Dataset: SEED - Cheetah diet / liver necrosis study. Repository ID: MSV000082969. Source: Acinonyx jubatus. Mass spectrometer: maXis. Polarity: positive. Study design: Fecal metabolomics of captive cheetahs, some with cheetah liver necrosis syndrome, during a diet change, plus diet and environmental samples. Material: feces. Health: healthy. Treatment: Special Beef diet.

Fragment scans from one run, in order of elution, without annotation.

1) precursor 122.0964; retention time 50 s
mz_array = { 106.0736, 105.0699, 105.0438, 104.0573, 103.0540, 96.0532, 95.0489, 80.0584, 79.0539, 77.0386 };
intensity_array = { 12, 100, 24, 7, 75, 5, 15, 5, 36, 37 };

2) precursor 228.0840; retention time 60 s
mz_array = { 180.0645, 173.0705, 163.0877, 160.0414, 148.0758, 146.0597, 134.0599, 122.0595, 114.0369, 87.0260 };
intensity_array = { 19, 22, 17, 16, 30, 15, 16, 100, 28, 17 };

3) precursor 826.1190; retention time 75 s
mz_array = { 624.0388, 623.0344, 622.0281, 205.0976, 189.0726, 188.0708, 146.0600 };
intensity_array = { 5, 15, 100, 12, 4, 36, 4 };

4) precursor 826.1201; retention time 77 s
mz_array = { 624.0431, 623.0352, 622.0283, 540.0146, 249.0585, 206.1002, 205.0967, 189.0750, 188.0705 };
intensity_array = { 3, 16, 100, 5, 4, 3, 10, 8, 39 };

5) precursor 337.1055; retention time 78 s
mz_array = { 323.1076, 191.0811, 189.0693, 163.0869, 160.0419, 143.0628, 128.0517, 126.0375, 114.0376, 107.0484 };
intensity_array = { 13, 8, 100, 10, 26, 9, 13, 7, 12, 36 };

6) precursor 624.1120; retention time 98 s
mz_array = { 622.0286, 558.0164, 540.0058, 477.9900 };
intensity_array = { 100, 3, 10, 4 };

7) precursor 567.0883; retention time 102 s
mz_array = { 470.1008, 349.0876, 311.0727, 294.0431, 293.0612, 283.0731, 190.0473, 162.0546, 160.0426, 122.0271 };
intensity_array = { 11, 31, 27, 11, 8, 13, 10, 20, 100, 10 };

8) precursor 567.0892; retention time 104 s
mz_array = { 470.1017, 349.0859, 332.0582, 311.0704, 294.0424, 293.0590, 190.0498, 162.0544, 160.0426, 122.0270 };
intensity_array = { 12, 38, 10, 24, 16, 20, 10, 9, 100, 12 };

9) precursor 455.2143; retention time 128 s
mz_array = { 322.1356, 294.1425, 224.0749, 223.0715, 196.0797, 195.0769, 161.0707, 133.0770, 122.0602, 116.0697 };
intensity_array = { 7, 8, 13, 100, 9, 66, 4, 3, 3, 15 };

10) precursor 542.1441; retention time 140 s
mz_array = { 207.0758, 162.0412, 161.0463, 160.0428, 114.0373, 113.0349 };
intensity_array = { 9, 4, 11, 100, 12, 7 };

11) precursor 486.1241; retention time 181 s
mz_array = { 350.0877, 349.0850, 255.0441, 243.0448, 217.0610, 162.0535, 161.0454, 160.0426, 114.0373, 107.0490 };
intensity_array = { 9, 56, 11, 8, 12, 13, 8, 100, 27, 9 };

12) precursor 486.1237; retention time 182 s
mz_array = { 350.0883, 349.0851, 309.0560, 303.0786, 255.0432, 217.0616, 162.0525, 161.0457, 160.0425, 114.0366 };
intensity_array = { 8, 43, 8, 8, 12, 15, 8, 12, 100, 28 };

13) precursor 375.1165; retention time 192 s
mz_array = { 349.0853, 255.0444, 217.0622, 189.0680, 162.0526, 160.0428, 134.0598, 122.0591, 114.0371, 107.0489 };
intensity_array = { 34, 24, 21, 28, 16, 100, 16, 28, 45, 25 };

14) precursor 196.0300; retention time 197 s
mz_array = { 196.0292, 182.0085, 181.0066, 155.0066, 154.0134, 153.0116, 135.0442, 125.0139, 107.0486 };
intensity_array = { 5, 8, 100, 4, 4, 98, 6, 3, 11 };

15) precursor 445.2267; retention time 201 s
mz_array = { 402.2404, 401.2407, 342.1658, 217.1424, 216.1376, 202.1255, 201.1141, 188.1055, 185.0957, 184.0910 };
intensity_array = { 9, 29, 17, 24, 100, 13, 14, 14, 30, 65 };

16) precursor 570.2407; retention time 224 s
mz_array = { 570.2418, 568.2333, 567.3171, 552.2325, 215.1427, 187.1106, 181.0484, 177.0554, 155.0828, 70.0669 };
intensity_array = { 100, 8, 5, 10, 5, 4, 5, 5, 6, 5 };

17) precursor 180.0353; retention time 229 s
mz_array = { 180.0352, 166.0154, 165.0117, 138.0191, 137.0166, 93.0449 };
intensity_array = { 12, 9, 100, 4, 63, 4 };

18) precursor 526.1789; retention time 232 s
mz_array = { 521.1715, 505.1659, 504.1646, 503.1631, 486.1531, 485.1515, 423.2076, 405.1966, 387.1854, 369.1751 };
intensity_array = { 6, 9, 26, 100, 16, 56, 5, 10, 11, 5 };

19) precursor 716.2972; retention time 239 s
mz_array = { 714.2697, 713.2700, 712.2685, 569.2278, 552.2180, 551.2181, 550.2138, 534.2498, 520.2117, 409.2351 };
intensity_array = { 46, 100, 31, 7, 15, 44, 23, 13, 17, 7 };

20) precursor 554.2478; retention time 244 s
mz_array = { 554.2498, 552.2330, 535.2207, 534.2192, 517.2095, 516.2092, 498.2006, 429.2635, 427.2476, 148.0027 };
intensity_array = { 16, 100, 21, 81, 13, 28, 13, 16, 18, 31 };

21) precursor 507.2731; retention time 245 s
mz_array = { 507.2701, 383.2622, 382.2621, 381.2741, 221.1541, 203.1419, 185.1331, 144.1028, 126.0216, 85.0269 };
intensity_array = { 94, 17, 100, 21, 44, 23, 15, 20, 44, 14 };

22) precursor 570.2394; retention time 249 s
mz_array = { 570.2390, 568.3444, 568.2263, 567.3464, 553.2353, 552.2311, 550.2192, 534.2213, 487.1759, 148.0023 };
intensity_array = { 100, 4, 75, 8, 12, 14, 10, 8, 5, 5 };

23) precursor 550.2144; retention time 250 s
mz_array = { 550.2147, 536.2364, 534.2514, 534.2120, 532.2059, 518.2233, 514.1855, 487.1666, 409.2353, 148.0027 };
intensity_array = { 100, 7, 7, 4, 13, 4, 6, 5, 15, 11 };

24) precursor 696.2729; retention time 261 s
mz_array = { 696.2739, 680.3063, 576.2319, 536.2256, 535.2250, 534.2206, 519.2608, 518.2551, 516.2082, 148.0042 };
intensity_array = { 100, 2, 1, 2, 6, 19, 2, 5, 2, 1 };

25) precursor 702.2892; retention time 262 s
mz_array = { 702.2925, 700.2700, 699.2801, 696.2724, 663.1700, 641.2020, 580.2518, 538.2211, 522.2313, 520.2404 };
intensity_array = { 100, 16, 16, 6, 6, 5, 8, 6, 7, 11 };

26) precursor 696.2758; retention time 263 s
mz_array = { 696.2718, 680.1777, 662.1708, 640.1880, 520.2387, 497.0841, 423.0775, 187.0588, 127.0384, 109.0291 };
intensity_array = { 100, 14, 24, 24, 14, 30, 31, 25, 34, 14 };

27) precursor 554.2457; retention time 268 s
mz_array = { 554.2465, 552.2335, 538.2429, 537.2403, 536.2370, 519.2258, 518.2294, 501.2248, 500.2158 };
intensity_array = { 100, 2, 1, 3, 11, 1, 3, 1, 2 };

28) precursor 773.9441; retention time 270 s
mz_array = { 516.2989, 498.2884, 481.2812, 480.2781, 464.2703, 463.2711, 462.2680, 338.2563, 337.2534, 319.2426 };
intensity_array = { 4, 14, 9, 26, 9, 31, 100, 7, 24, 6 };

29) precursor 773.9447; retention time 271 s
mz_array = { 499.2918, 498.2885, 481.2809, 480.2781, 464.2689, 463.2713, 462.2677, 338.2570, 337.2530, 319.2424 };
intensity_array = { 4, 13, 9, 27, 9, 30, 100, 7, 24, 6 };

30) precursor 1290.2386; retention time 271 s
mz_array = { 1033.5925, 1032.5936, 1031.5903, 516.2990, 499.2922, 498.2889, 481.2820, 480.2787, 463.2709, 462.2678 };
intensity_array = { 17, 35, 59, 37, 21, 70, 21, 75, 28, 100 };

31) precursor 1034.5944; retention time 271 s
mz_array = { 1031.5908, 516.2986, 499.2920, 498.2888, 481.2816, 480.2784, 464.2692, 463.2713, 462.2681, 337.2534 };
intensity_array = { 7, 11, 10, 31, 15, 46, 9, 30, 100, 13 };

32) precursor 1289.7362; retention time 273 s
mz_array = { 1033.5967, 1032.5942, 1031.5917, 516.2996, 499.2920, 498.2891, 481.2822, 480.2785, 463.2706, 462.2681 };
intensity_array = { 15, 33, 54, 35, 20, 67, 18, 70, 27, 100 };

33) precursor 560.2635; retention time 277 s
mz_array = { 560.2628, 558.2390, 557.2437, 554.2434, 525.2526, 524.2440, 506.2322, 504.2229, 338.2553, 337.2582 };
intensity_array = { 100, 14, 6, 10, 3, 8, 10, 4, 2, 5 };

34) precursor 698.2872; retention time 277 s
mz_array = { 698.2874, 578.2475, 555.2480, 554.2463, 538.2358, 537.2410, 536.2347, 520.2301, 519.2282, 518.2268 };
intensity_array = { 100, 1, 1, 2, 1, 2, 6, 1, 1, 3 };

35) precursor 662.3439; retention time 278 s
mz_array = { 481.2807, 480.2780, 464.2684, 463.2709, 462.2673, 338.2566, 337.2524, 319.2428, 208.0641, 126.0217 };
intensity_array = { 6, 21, 9, 30, 100, 5, 18, 4, 6, 9 };

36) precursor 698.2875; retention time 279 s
mz_array = { 698.2875, 578.2565, 555.2430, 554.2443, 538.2387, 537.2404, 536.2383, 520.2726, 519.2305, 518.2291 };
intensity_array = { 100, 1, 1, 2, 1, 1, 9, 1, 1, 4 };

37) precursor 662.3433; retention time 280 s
mz_array = { 481.2807, 480.2780, 464.2660, 463.2697, 462.2677, 338.2572, 337.2536, 241.1961, 208.0616, 126.0218 };
intensity_array = { 8, 20, 6, 25, 100, 4, 20, 4, 7, 8 };

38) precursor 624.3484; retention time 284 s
mz_array = { 622.0291, 558.0170, 540.0065, 477.9894 };
intensity_array = { 100, 4, 11, 4 };

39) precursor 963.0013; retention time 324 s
mz_array = { 835.4326, 523.1043, 507.1321, 500.7426, 500.2549, 491.2397, 423.3680, 147.0649, 129.0553, 85.0284 };
intensity_array = { 13, 13, 100, 13, 16, 15, 27, 17, 25, 30 };

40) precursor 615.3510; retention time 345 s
mz_array = { 615.3483, 557.1616 };
intensity_array = { 100, 10 };

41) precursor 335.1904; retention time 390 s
mz_array = { 335.1893, 318.1858, 317.1779, 261.1010, 244.0958, 243.0923, 231.0917, 225.0822, 195.0686, 110.9737 };
intensity_array = { 100, 15, 93, 47, 11, 39, 6, 29, 6, 8 };

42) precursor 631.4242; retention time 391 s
mz_array = { 354.2042, 353.1997, 337.1949, 337.1060, 336.1930, 335.1900, 333.2087, 317.1819, 261.1001, 243.0883 };
intensity_array = { 18, 100, 4, 5, 21, 84, 4, 5, 14, 8 };

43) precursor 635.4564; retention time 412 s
mz_array = { 635.4587, 373.2258, 356.2186, 355.2159, 338.2100, 337.2044, 319.1940, 261.1035, 243.0893, 225.0823 };
intensity_array = { 11, 10, 21, 100, 14, 70, 7, 6, 5, 3 };

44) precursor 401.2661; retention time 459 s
mz_array = { 313.3031, 312.2995, 311.2949, 283.2615, 116.9720 };
intensity_array = { 4, 25, 100, 3, 4 };

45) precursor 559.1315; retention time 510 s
mz_array = { 559.1310, 357.0674, 355.0728, 301.0573, 300.0620, 299.0654, 287.0086, 285.0138, 225.0561, 223.0637 };
intensity_array = { 100, 8, 2, 3, 2, 3, 5, 2, 3, 4 };

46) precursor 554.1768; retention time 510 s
mz_array = { 551.6302, 550.6271, 356.0735, 355.0689, 299.0624, 285.0108, 281.0526, 225.0444, 224.0647, 223.0642 };
intensity_array = { 60, 26, 31, 100, 64, 34, 26, 43, 27, 79 };

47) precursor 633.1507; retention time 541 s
mz_array = { 633.1503, 357.0679, 356.0693, 355.0686, 311.2918, 301.0630, 286.0137, 285.0107, 283.2671, 223.0677 };
intensity_array = { 100, 13, 5, 4, 3, 5, 3, 4, 4, 5 };

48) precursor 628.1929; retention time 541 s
mz_array = { 371.0996, 359.0278, 357.0649, 356.0708, 355.0698, 299.0618, 285.0115, 281.0529, 225.0453, 223.0647 };
intensity_array = { 20, 17, 16, 43, 100, 24, 22, 21, 16, 55 };

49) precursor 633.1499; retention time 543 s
mz_array = { 633.1496, 358.0684, 357.0688, 356.0693, 355.0698, 301.0587, 299.0633, 287.0063, 225.0572, 223.0642 };
intensity_array = { 100, 4, 12, 6, 6, 3, 3, 3, 3, 5 };

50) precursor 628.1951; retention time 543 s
mz_array = { 371.1008, 359.0287, 357.0686, 356.0697, 355.0699, 299.0614, 285.0098, 281.0511, 225.0446, 223.0639 };
intensity_array = { 21, 18, 23, 38, 100, 40, 34, 19, 22, 51 };

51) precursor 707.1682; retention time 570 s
mz_array = { 707.1695, 431.0853, 361.0277, 357.0676, 356.0708, 355.0716, 301.0587, 299.0636, 285.0111, 223.0626 };
intensity_array = { 100, 2, 3, 8, 5, 5, 2, 2, 2, 4 };

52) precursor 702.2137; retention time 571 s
mz_array = { 429.0872, 371.0998, 359.0286, 357.0696, 356.0718, 355.0700, 341.0204, 299.0619, 285.0099, 223.0645 };
intensity_array = { 21, 26, 40, 17, 30, 100, 19, 32, 32, 38 };

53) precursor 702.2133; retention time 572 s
mz_array = { 429.0916, 371.1010, 359.0282, 357.0688, 356.0712, 355.0701, 341.0192, 299.0635, 285.0090, 223.0630 };
intensity_array = { 23, 20, 31, 21, 32, 100, 16, 43, 23, 36 };

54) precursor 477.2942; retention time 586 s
mz_array = { 365.1700, 327.1143, 310.1067, 309.1066, 298.3521, 254.0469, 253.0422, 251.0544, 147.1179, 80.9486 };
intensity_array = { 39, 6, 20, 48, 6, 13, 100, 14, 15, 7 };

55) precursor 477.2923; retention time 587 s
mz_array = { 461.2661, 366.1728, 365.1658, 310.1051, 309.1056, 271.0525, 253.0429, 251.0466, 184.8916, 147.1162 };
intensity_array = { 7, 6, 32, 7, 48, 10, 100, 7, 10, 5 };

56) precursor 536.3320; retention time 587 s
mz_array = { 499.2743, 421.2303, 366.1690, 365.1668, 310.1089, 309.1051, 283.2829, 282.2800, 281.2934, 253.0439 };
intensity_array = { 24, 29, 22, 100, 16, 63, 19, 98, 15, 67 };

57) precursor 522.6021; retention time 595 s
mz_array = { 522.5987, 310.3027, 190.9066, 109.1013 };
intensity_array = { 100, 5, 6, 5 };

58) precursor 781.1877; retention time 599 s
mz_array = { 781.1875, 431.0874, 373.1008, 361.0274, 358.0691, 357.0676, 356.0698, 355.0709, 299.0614, 223.0633 };
intensity_array = { 100, 4, 5, 4, 5, 10, 10, 13, 7, 6 };

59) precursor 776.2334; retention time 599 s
mz_array = { 429.0888, 371.1015, 359.0296, 357.0688, 356.0706, 355.0705, 299.0623, 285.0100, 281.0510, 223.0640 };
intensity_array = { 24, 39, 32, 24, 35, 100, 38, 19, 19, 30 };

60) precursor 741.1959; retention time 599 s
mz_array = { 415.0367, 359.0292, 341.0179, 300.0623, 299.0613, 281.0511, 239.0945, 225.0430, 167.0552, 149.0450 };
intensity_array = { 29, 48, 29, 28, 100, 53, 26, 24, 23, 34 };

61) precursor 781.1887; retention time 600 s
mz_array = { 781.1884, 371.1008, 361.0302, 358.0681, 357.0682, 356.0710, 355.0705, 299.0627, 285.0097, 223.0657 };
intensity_array = { 100, 4, 5, 5, 14, 12, 10, 7, 6, 8 };

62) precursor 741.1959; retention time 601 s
mz_array = { 415.0366, 359.0304, 341.0173, 300.0613, 299.0614, 281.0509, 239.0959, 225.0428, 167.0553, 149.0453 };
intensity_array = { 27, 41, 23, 28, 100, 47, 30, 25, 21, 28 };

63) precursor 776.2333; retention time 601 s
mz_array = { 429.0887, 371.1026, 359.0282, 357.0681, 356.0713, 355.0698, 299.0616, 297.0815, 285.0114, 223.0638 };
intensity_array = { 20, 30, 24, 17, 38, 100, 41, 14, 19, 31 };

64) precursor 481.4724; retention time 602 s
mz_array = { 299.3014, 283.2778, 282.2805, 281.2955, 254.2497, 243.2435, 227.2210, 226.2169, 225.2325 };
intensity_array = { 15, 17, 100, 17, 5, 11, 14, 93, 14 };

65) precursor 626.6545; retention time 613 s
mz_array = { 625.0410, 624.0345, 623.0317, 559.0208, 542.0151, 541.0089, 478.9907, 393.9695, 355.0700, 190.9003 };
intensity_array = { 18, 91, 100, 10, 10, 22, 12, 10, 11, 13 };

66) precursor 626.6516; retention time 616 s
mz_array = { 625.0449, 624.0339, 623.0323, 559.0178, 542.0094, 541.0048, 478.9848, 394.9743, 355.0623, 190.9007 };
intensity_array = { 7, 58, 100, 11, 15, 15, 8, 9, 6, 9 };

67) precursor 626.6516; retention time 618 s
mz_array = { 625.0297, 624.0339, 623.0363, 622.0355, 559.0122, 541.0103, 415.9739, 394.9764, 223.0638, 125.9894 };
intensity_array = { 16, 76, 100, 6, 8, 13, 8, 6, 7, 6 };

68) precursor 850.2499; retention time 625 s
mz_array = { 429.0889, 372.1034, 371.1012, 359.0284, 357.0682, 356.0702, 355.0704, 299.0628, 285.0086, 223.0634 };
intensity_array = { 24, 13, 38, 24, 18, 40, 100, 29, 15, 17 };

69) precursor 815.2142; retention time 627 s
mz_array = { 415.0364, 359.0277, 357.0710, 356.0706, 355.0695, 299.0618, 285.0093, 239.0963, 221.0852, 149.0451 };
intensity_array = { 17, 20, 16, 31, 100, 56, 18, 33, 22, 17 };

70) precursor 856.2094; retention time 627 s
mz_array = { 856.2075, 373.1007, 372.1006, 371.1021, 359.0281, 358.0673, 357.0681, 356.0708, 355.0700, 300.0645 };
intensity_array = { 100, 13, 11, 9, 15, 12, 26, 22, 34, 8 };

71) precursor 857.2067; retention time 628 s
mz_array = { 857.2035, 855.2083, 359.0633, 358.0697, 357.0687, 356.0727, 355.0712, 299.0641, 223.0646, 190.9036 };
intensity_array = { 56, 100, 5, 8, 9, 10, 7, 6, 6, 9 };

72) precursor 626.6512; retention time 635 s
mz_array = { 624.0350, 623.0311, 622.0289, 542.0094, 541.0132, 513.2540, 477.9911, 457.1935, 455.9876, 190.9009 };
intensity_array = { 76, 100, 7, 7, 11, 11, 10, 8, 9, 9 };

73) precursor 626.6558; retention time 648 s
mz_array = { 625.0421, 624.0319, 623.0272, 542.0099, 541.0143, 478.9931, 477.9918, 394.9727, 355.0680, 299.0634 };
intensity_array = { 14, 78, 100, 7, 9, 10, 6, 7, 8, 6 };

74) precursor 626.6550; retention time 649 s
mz_array = { 625.0370, 624.0331, 623.0300, 541.0078, 478.9931, 477.9886, 355.0732, 354.9537, 331.9630, 190.9002 };
intensity_array = { 13, 86, 100, 16, 8, 6, 10, 7, 7, 7 };

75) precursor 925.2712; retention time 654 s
mz_array = { 445.1219, 430.0903, 429.0905, 371.1027, 359.0276, 357.0679, 356.0707, 355.0704, 299.0619, 223.0650 };
intensity_array = { 16, 15, 34, 44, 27, 22, 34, 100, 28, 19 };

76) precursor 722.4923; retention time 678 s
mz_array = { 687.4407, 686.4374, 685.4374, 664.4534, 663.4530, 608.3950, 607.3929, 552.3311, 551.3282, 495.2689 };
intensity_array = { 3, 33, 100, 4, 8, 5, 11, 5, 12, 8 };

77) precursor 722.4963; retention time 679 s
mz_array = { 686.4406, 685.4374, 664.4611, 663.4476, 607.3928, 552.3295, 551.3294, 495.2659 };
intensity_array = { 26, 100, 3, 7, 7, 4, 12, 10 };

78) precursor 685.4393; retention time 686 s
mz_array = { 685.4383, 190.8981 };
intensity_array = { 100, 7 };

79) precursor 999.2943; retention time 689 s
mz_array = { 445.1275, 430.0949, 429.0886, 372.1025, 371.1023, 359.0272, 357.0723, 356.0679, 355.0694, 299.0651 };
intensity_array = { 17, 16, 25, 14, 42, 15, 15, 31, 100, 21 };

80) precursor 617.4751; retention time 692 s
mz_array = { 615.5812, 561.5243, 560.5231, 559.5175, 559.4100, 558.0152, 540.0059, 477.9915, 289.9402 };
intensity_array = { 5, 6, 28, 100, 3, 6, 18, 5, 4 };

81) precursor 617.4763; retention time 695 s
mz_array = { 615.5806, 561.5287, 560.5215, 559.5182, 558.0291, 540.0054, 477.9855, 475.9892, 455.9985, 333.9456 };
intensity_array = { 10, 9, 42, 100, 5, 24, 6, 6, 4, 4 };

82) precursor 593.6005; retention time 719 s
mz_array = { 328.3428, 327.3390, 311.3153, 310.3110, 309.3264, 90.9764 };
intensity_array = { 11, 36, 22, 100, 19, 5 };

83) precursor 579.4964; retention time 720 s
mz_array = { 579.4955, 577.4156, 576.4167, 216.9211, 206.8920, 158.9620, 80.9488 };
intensity_array = { 100, 4, 9, 8, 4, 6, 4 };

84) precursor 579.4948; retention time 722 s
mz_array = { 579.4948, 577.4255, 577.3719, 576.4240, 368.9465, 158.9647 };
intensity_array = { 100, 6, 6, 10, 5, 6 };
